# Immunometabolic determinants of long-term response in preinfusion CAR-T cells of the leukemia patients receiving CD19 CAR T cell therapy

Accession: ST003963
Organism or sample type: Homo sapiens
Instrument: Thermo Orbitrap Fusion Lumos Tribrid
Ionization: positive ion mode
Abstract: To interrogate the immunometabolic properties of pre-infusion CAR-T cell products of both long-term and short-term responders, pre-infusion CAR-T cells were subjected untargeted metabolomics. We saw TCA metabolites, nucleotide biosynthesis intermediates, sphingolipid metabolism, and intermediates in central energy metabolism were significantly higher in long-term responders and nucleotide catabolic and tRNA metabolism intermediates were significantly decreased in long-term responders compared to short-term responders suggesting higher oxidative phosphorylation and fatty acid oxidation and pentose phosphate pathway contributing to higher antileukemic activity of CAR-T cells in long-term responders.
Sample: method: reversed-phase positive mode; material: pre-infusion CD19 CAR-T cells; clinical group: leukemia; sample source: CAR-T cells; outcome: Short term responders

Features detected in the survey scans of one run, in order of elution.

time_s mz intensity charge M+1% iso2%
720 556.861 5.1e5 - - -
720 754.537 4.4e5 1 44 -
720 748.584 4.2e5 1 52 -
720 824.550 3.9e5 - - -
720 152.071 3.2e5 - - -
720 822.539 3.1e5 - - -
720 778.537 3.1e5 1 60 -
720 156.042 3.1e5 - - -
720 790.573 2.8e5 1 62 -
720 744.852 2.8e5 - - -
720 846.541 2.7e5 - - -
720 720.554 2.6e5 1 62 -
720 774.637 2.4e5 - - -
720 852.730 2.4e5 - - -
720 833.652 2.1e5 - - -
720 692.559 2.1e5 - - -
720 742.573 2.0e5 - - -
720 730.539 1.4e6 1 47 -
720 830.749 1.3e6 - - -
720 811.669 1.1e6 1 50 -
720 785.654 1.1e6 1 21 -
720 704.523 1.0e6 1 39 -
720 718.575 9.5e5 1 43 -
720 720.590 9.1e5 1 47 -
720 766.575 8.4e5 1 56 -
720 759.638 8.1e5 - - -
720 746.569 7.6e5 1 45 -
720 772.622 7.0e5 1 35 -
720 799.670 6.6e5 - - -
720 775.604 6.3e5 1 32 -
720 144.982 6.0e5 - - -
720 701.560 6.0e5 1 47 -
720 184.073 5.9e5 - - -
720 678.507 5.4e5 1 50 -
720 792.590 5.2e5 1 58 -
720 858.598 4.7e5 1 50 -
720 718.539 4.3e5 - - -
720 675.544 4.1e5 1 55 -
720 772.584 3.9e5 - - -
720 797.588 3.8e5 - - -
720 744.591 3.7e5 1 36 -
720 706.536 3.6e5 - - -
720 829.745 3.3e5 - - -
720 832.764 3.1e5 - - -
720 802.727 3.1e5 - - -
720 798.637 2.7e5 - - -
720 522.356 2.5e5 - - -
720 879.702 2.3e5 - - -
720 860.613 2.1e5 - - -
720 801.619 1.9e5 - - -
720 594.377 1.9e5 - - -
720 682.563 1.6e5 - - -
720 374.882 1.5e5 - - -
721 306.895 4.9e5 - - -
721 496.340 3.1e5 - - -
721 152.047 3.0e5 - - -
721 442.870 2.9e5 - - -
721 190.109 2.3e5 - - -
721 166.097 1.8e5 - - -
721 308.891 1.5e5 - - -
722 126.103 1.1e6 - - -
722 111.092 1.0e6 - - -
722 338.342 9.1e5 1 22 -
722 110.071 8.1e5 - - -
722 153.114 6.2e5 - - -
722 112.087 5.7e5 - - -
722 151.098 5.5e5 - - -
722 128.118 5.4e5 - - -
722 122.071 5.3e5 - - -
722 288.922 5.0e5 - - -
722 113.071 4.7e5 - - -
722 140.082 4.3e5 - - -
722 512.468 3.8e5 - - -
722 136.087 3.7e5 - - -
722 163.098 3.5e5 - - -
722 149.082 2.7e5 - - -
722 165.113 2.5e5 - - -
722 110.009 1.1e6 1 11 17
722 220.935 5.0e5 - - -
722 368.865 2.9e5 - - -
722 169.046 2.1e5 - - -
722 112.518 1.8e5 - - -
723 140.996 1.4e6 - - -
723 128.019 8.1e5 - - -
723 282.905 8.1e5 - - -
723 291.890 6.5e5 - - -
723 143.981 5.5e5 - - -
723 152.947 4.0e5 - - -
723 266.928 3.7e5 - - -
723 138.027 3.7e5 - - -
723 152.036 3.6e5 - - -
723 257.977 3.3e5 - - -
723 259.936 3.2e5 - - -
723 334.913 3.0e5 - - -
723 188.979 3.0e5 - - -
723 350.893 2.9e5 - - -
723 298.966 2.6e5 - - -
723 418.880 1.9e5 - - -
723 280.993 1.9e5 - - -
723 100.024 1.7e5 - - -
723 139.018 1.4e6 - - -
723 115.964 1.2e6 - - -
723 275.912 1.0e6 - - -
723 143.959 9.2e5 - - -
723 111.522 8.1e5 - - -
723 112.978 8.1e5 - - -
723 207.018 6.8e5 - - -
723 154.005 6.6e5 - - -
723 140.962 6.5e5 - - -
723 214.917 6.4e5 - - -
723 403.875 5.9e5 - - -
723 142.991 5.8e5 - - -
723 165.991 5.6e5 - - -
723 314.944 5.5e5 - - -
723 300.878 5.3e5 - - -
723 113.017 4.5e5 - - -
723 293.885 4.4e5 - - -
723 270.920 4.3e5 - - -
723 185.983 4.3e5 - - -
723 181.988 4.3e5 - - -
723 116.972 4.2e5 - - -
723 291.928 4.1e5 - - -
723 385.902 4.1e5 - - -
723 145.954 3.9e5 - - -
723 102.535 3.8e5 - - -
723 273.955 3.7e5 - - -
723 140.986 3.7e5 - - -
723 405.870 3.4e5 - - -
723 161.970 3.3e5 - - -
723 111.519 3.1e5 - - -
723 332.916 3.1e5 - - -
723 101.509 3.1e5 - - -
723 100.014 3.1e5 - - -
723 369.925 2.9e5 - - -
723 209.013 2.9e5 - - -
723 129.979 2.8e5 - - -
723 138.980 2.5e5 - - -
723 421.847 2.4e5 - - -
723 423.843 2.3e5 - - -
723 302.873 2.2e5 - - -
723 277.910 2.2e5 - - -
723 241.964 2.2e5 - - -
723 124.964 2.0e5 - - -
723 144.957 1.9e5 - - -
723 232.890 1.8e5 - - -
723 274.915 1.8e5 - - -
723 171.006 1.8e5 - - -
723 413.785 1.8e5 - - -
723 386.762 1.7e5 - - -
723 293.923 1.6e5 - - -
723 142.984 1.5e5 - - -
723 288.892 1.4e5 - - -
724 156.991 5.7e5 - - -
724 398.762 5.2e5 2 51 -
724 112.967 5.1e5 - - -
724 399.769 3.8e5 2 66 -
724 100.011 3.5e5 - - -
724 271.917 3.4e5 - - -
724 354.932 2.6e5 1 26 -
724 158.986 2.2e5 - - -
724 167.986 2.1e5 - - -
724 178.991 2.0e5 - - -
724 109.521 1.8e5 - - -
724 174.957 1.7e5 - - -
724 842.522 1.7e5 - - -
724 256.930 1.6e5 - - -
724 190.979 1.6e5 - - -
724 153.993 1.5e5 - - -
724 478.329 1.5e5 - - -
724 223.989 1.0e6 1 8 -
724 165.983 7.2e5 - - -
724 802.663 4.9e5 - - -
724 117.959 4.1e5 - - -
724 830.685 3.4e5 - - -
724 251.939 2.2e5 - - -
724 149.953 2.1e5 - - -
724 114.016 1.6e5 - - -
725 235.962 2.8e5 - - -
725 233.967 2.3e5 - - -
725 200.972 1.8e5 - - -
726 113.964 7.9e5 - - -
726 110.020 2.5e5 - - -
726 154.967 2.2e5 - - -
726 124.052 6.2e5 - - -
726 173.030 3.3e5 - - -
727 145.035 5.6e5 - - -
727 195.993 4.9e5 - - -
727 132.004 4.5e5 - - -
727 147.031 3.6e5 - - -
727 150.014 2.8e5 - - -
727 158.003 1.5e6 - - -
727 126.972 1.8e5 - - -
730 131.118 6.5e5 - - -
730 130.008 3.8e5 - - -
733 113.107 2.8e5 - - -
735 176.013 1.6e5 - - -
736 113.107 2.8e5 - - -
737 115.964 2.4e5 - - -
738 143.040 4.2e5 - - -
739 137.987 5.0e5 1 5 -
